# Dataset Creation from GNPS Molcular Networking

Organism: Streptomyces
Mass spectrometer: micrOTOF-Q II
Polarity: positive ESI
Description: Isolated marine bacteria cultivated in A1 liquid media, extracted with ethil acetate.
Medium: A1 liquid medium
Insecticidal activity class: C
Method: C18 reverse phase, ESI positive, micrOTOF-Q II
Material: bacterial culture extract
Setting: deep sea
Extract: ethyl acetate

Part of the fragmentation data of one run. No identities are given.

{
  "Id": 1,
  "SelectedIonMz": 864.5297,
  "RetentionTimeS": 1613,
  "mz_array": [105.0703, 106.0722, 133.0826, 329.1833, 330.1915, 640.3698, 744.4480, 745.4235, 848.4979, 849.5155],
  "intensity_array": [100, 21, 13, 10, 16, 14, 13, 10, 45, 24]
}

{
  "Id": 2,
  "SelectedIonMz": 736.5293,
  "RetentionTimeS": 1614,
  "mz_array": [121.0619, 133.0819, 305.2525, 349.2698, 353.2128, 579.3409, 719.4928, 720.4913, 721.4952, 734.5264],
  "intensity_array": [15, 7, 13, 8, 12, 9, 100, 48, 9, 15]
}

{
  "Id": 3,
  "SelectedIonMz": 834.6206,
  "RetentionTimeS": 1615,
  "mz_array": [131.0839, 258.1365, 381.2559, 503.3834, 570.3761, 616.5403, 638.5048, 817.5721, 818.5897, 834.6199],
  "intensity_array": [17, 20, 19, 17, 17, 23, 35, 24, 25, 100]
}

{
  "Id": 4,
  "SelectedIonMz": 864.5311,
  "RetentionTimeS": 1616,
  "mz_array": [105.0686, 106.0730, 329.1963, 330.1893, 744.4415, 745.4286, 848.5062, 849.5038, 850.5153, 864.5206],
  "intensity_array": [100, 14, 8, 6, 22, 9, 23, 19, 8, 9]
}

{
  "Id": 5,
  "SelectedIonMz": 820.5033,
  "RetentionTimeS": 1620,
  "mz_array": [105.0692, 106.0726, 329.1790, 403.2339, 699.4081, 700.4225, 803.4722, 804.4763, 805.4915, 820.5014],
  "intensity_array": [100, 25, 18, 11, 32, 38, 31, 48, 18, 92]
}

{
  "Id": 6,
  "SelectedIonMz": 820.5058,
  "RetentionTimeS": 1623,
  "mz_array": [105.0687, 106.0736, 329.1871, 595.3481, 699.4110, 700.4128, 803.4724, 804.4761, 805.4862, 820.4985],
  "intensity_array": [100, 18, 11, 9, 23, 29, 20, 38, 12, 71]
}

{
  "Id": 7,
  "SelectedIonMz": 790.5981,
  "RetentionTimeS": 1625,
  "mz_array": [109.1036, 389.2775, 390.2772, 425.2147, 591.3627, 605.5517, 639.4968, 773.5524, 774.5557, 790.5867],
  "intensity_array": [3, 11, 6, 6, 7, 35, 3, 17, 15, 100]
}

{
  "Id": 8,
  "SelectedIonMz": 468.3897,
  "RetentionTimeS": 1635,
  "mz_array": [133.0835, 283.1751, 284.1816, 301.2677, 363.3140, 407.3348, 451.3601, 452.3605, 466.3361, 468.3893],
  "intensity_array": [15, 63, 10, 21, 8, 9, 100, 31, 7, 8]
}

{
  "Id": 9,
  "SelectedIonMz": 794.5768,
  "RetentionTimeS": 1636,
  "mz_array": [291.2234, 299.1781, 605.5530, 606.5542, 607.5605, 701.4847, 702.4887, 777.5269, 778.5253, 779.5192],
  "intensity_array": [7, 6, 91, 100, 21, 8, 10, 15, 20, 13]
}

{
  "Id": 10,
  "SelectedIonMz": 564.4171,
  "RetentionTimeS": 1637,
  "mz_array": [117.0883, 291.2224, 305.2480, 306.2465, 349.2486, 357.1478, 404.2337, 427.3081, 544.3839, 545.3940],
  "intensity_array": [42, 51, 28, 29, 36, 33, 46, 30, 100, 41]
}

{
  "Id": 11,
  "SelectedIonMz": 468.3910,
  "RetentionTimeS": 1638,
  "mz_array": [105.0673, 133.0847, 283.1790, 284.1811, 301.2773, 302.2739, 363.3097, 407.3339, 451.3634, 452.3628],
  "intensity_array": [3, 15, 33, 4, 13, 3, 5, 11, 100, 20]
}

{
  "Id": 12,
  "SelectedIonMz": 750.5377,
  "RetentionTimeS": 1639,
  "mz_array": [291.2350, 331.2563, 657.4536, 658.4695, 730.5450, 733.5042, 734.5116, 747.5586, 748.5395, 750.5320],
  "intensity_array": [4, 2, 7, 5, 3, 10, 6, 5, 4, 100]
}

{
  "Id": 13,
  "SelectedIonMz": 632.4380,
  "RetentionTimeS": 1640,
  "mz_array": [105.0630, 107.0863, 133.0847, 271.1313, 285.2786, 337.2294, 354.2686, 612.5339, 613.5526, 630.5461],
  "intensity_array": [5, 7, 11, 6, 7, 5, 8, 10, 8, 100]
}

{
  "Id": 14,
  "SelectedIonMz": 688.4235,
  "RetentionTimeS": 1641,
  "mz_array": [105.0682, 106.0742, 359.2056, 463.2690, 464.2729, 567.3322, 568.3331, 671.3925, 672.3947, 688.4195],
  "intensity_array": [100, 8, 9, 79, 21, 90, 35, 28, 14, 33]
}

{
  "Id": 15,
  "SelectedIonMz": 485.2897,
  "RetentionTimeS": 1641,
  "mz_array": [91.0494, 119.1135, 133.0995, 283.1780, 299.1965, 465.3731, 466.4583, 467.2035, 467.4629, 483.2937],
  "intensity_array": [21, 6, 19, 13, 5, 12, 100, 5, 24, 5]
}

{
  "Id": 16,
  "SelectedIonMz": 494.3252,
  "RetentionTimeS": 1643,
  "mz_array": [105.0684, 106.0723, 107.0830, 354.2400, 355.2384, 372.2542, 373.2523, 461.3209, 476.3144, 494.3254],
  "intensity_array": [88, 8, 6, 29, 8, 11, 9, 6, 6, 100]
}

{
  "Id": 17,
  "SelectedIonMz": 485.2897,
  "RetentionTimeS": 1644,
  "mz_array": [91.0524, 104.0629, 105.0741, 133.0990, 283.1778, 448.4373, 466.4590, 467.4599, 482.5133, 483.3657],
  "intensity_array": [16, 9, 19, 20, 9, 7, 100, 26, 6, 7]
}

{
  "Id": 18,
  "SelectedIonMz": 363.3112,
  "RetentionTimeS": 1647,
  "mz_array": [95.0815, 106.0692, 107.0808, 108.0382, 119.0814, 133.0834, 279.1830, 344.3420, 345.2840, 361.2726],
  "intensity_array": [16, 11, 10, 10, 8, 37, 9, 10, 9, 100]
}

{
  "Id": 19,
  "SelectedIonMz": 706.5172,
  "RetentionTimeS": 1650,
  "mz_array": [121.0684, 291.2347, 335.2655, 487.2877, 613.4280, 614.4357, 689.4796, 690.4854, 704.5232, 706.5089],
  "intensity_array": [3, 9, 4, 4, 12, 6, 22, 10, 3, 100]
}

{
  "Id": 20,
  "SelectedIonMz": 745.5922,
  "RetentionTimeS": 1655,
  "mz_array": [357.2363, 547.3199, 625.5308, 626.5551, 729.5293, 730.5323, 731.5383, 743.5542, 743.8295, 745.5880],
  "intensity_array": [1, 1, 1, 1, 2, 2, 1, 1, 1, 100]
}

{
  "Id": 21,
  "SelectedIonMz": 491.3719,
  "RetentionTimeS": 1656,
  "mz_array": [105.0666, 253.1744, 261.1826, 262.1942, 297.2371, 357.2375, 489.3377, 491.3708],
  "intensity_array": [1, 1, 12, 2, 1, 1, 1, 100]
}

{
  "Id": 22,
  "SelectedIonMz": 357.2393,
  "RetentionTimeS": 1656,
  "mz_array": [91.0535, 279.2186, 321.2818, 322.2831, 323.3023, 339.2963, 341.3106, 355.1241, 355.2814, 357.2398],
  "intensity_array": [4, 4, 10, 4, 4, 4, 6, 5, 44, 100]
}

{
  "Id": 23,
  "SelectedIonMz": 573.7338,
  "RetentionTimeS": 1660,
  "mz_array": [133.0840, 291.2261, 335.2572, 353.2161, 371.2295, 372.2279, 554.4316, 555.4288, 557.4013, 571.4584],
  "intensity_array": [44, 48, 45, 30, 26, 46, 100, 52, 70, 55]
}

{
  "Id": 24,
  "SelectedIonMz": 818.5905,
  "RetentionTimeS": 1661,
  "mz_array": [417.3231, 418.3416, 423.3027, 424.3150, 425.1890, 432.2286, 433.2677, 507.2599, 699.3807, 818.5814],
  "intensity_array": [7, 6, 15, 4, 4, 4, 12, 4, 4, 100]
}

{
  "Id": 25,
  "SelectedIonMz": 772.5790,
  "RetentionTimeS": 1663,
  "mz_array": [117.0935, 372.2533, 373.2473, 407.3056, 423.3007, 424.3200, 755.5302, 756.5587, 765.8339, 772.5803],
  "intensity_array": [11, 96, 21, 6, 24, 6, 9, 11, 7, 100]
}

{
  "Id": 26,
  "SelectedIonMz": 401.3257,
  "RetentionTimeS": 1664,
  "mz_array": [95.0804, 277.2174, 278.2198, 281.2024, 295.2255, 296.2276, 347.2950, 365.3069, 366.3134, 399.3013],
  "intensity_array": [12, 72, 20, 10, 100, 15, 11, 56, 19, 23]
}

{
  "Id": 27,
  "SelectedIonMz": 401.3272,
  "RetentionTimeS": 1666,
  "mz_array": [95.0798, 105.0675, 277.2162, 278.2264, 295.2259, 296.2269, 347.2957, 365.3139, 366.3098, 399.3077],
  "intensity_array": [13, 8, 58, 11, 100, 18, 13, 40, 8, 25]
}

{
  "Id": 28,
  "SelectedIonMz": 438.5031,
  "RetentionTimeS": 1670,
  "mz_array": [133.0847, 270.2983, 299.2126, 315.2798, 319.1047, 324.0922, 357.1344, 421.3494, 423.3699, 438.5021],
  "intensity_array": [2, 1, 1, 2, 1, 2, 1, 14, 1, 100]
}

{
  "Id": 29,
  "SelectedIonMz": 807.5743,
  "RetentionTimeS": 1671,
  "mz_array": [133.0935, 278.1243, 284.2403, 291.2118, 309.1928, 329.3125, 397.2595, 423.3121, 485.3014, 807.5834],
  "intensity_array": [3, 4, 2, 2, 4, 3, 2, 3, 3, 100]
}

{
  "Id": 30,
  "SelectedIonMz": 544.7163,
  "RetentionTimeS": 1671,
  "mz_array": [117.0977, 133.0855, 283.1687, 285.2744, 292.0557, 327.2102, 329.3087, 397.2451, 403.2321, 529.3880],
  "intensity_array": [46, 100, 42, 43, 50, 38, 50, 52, 48, 54]
}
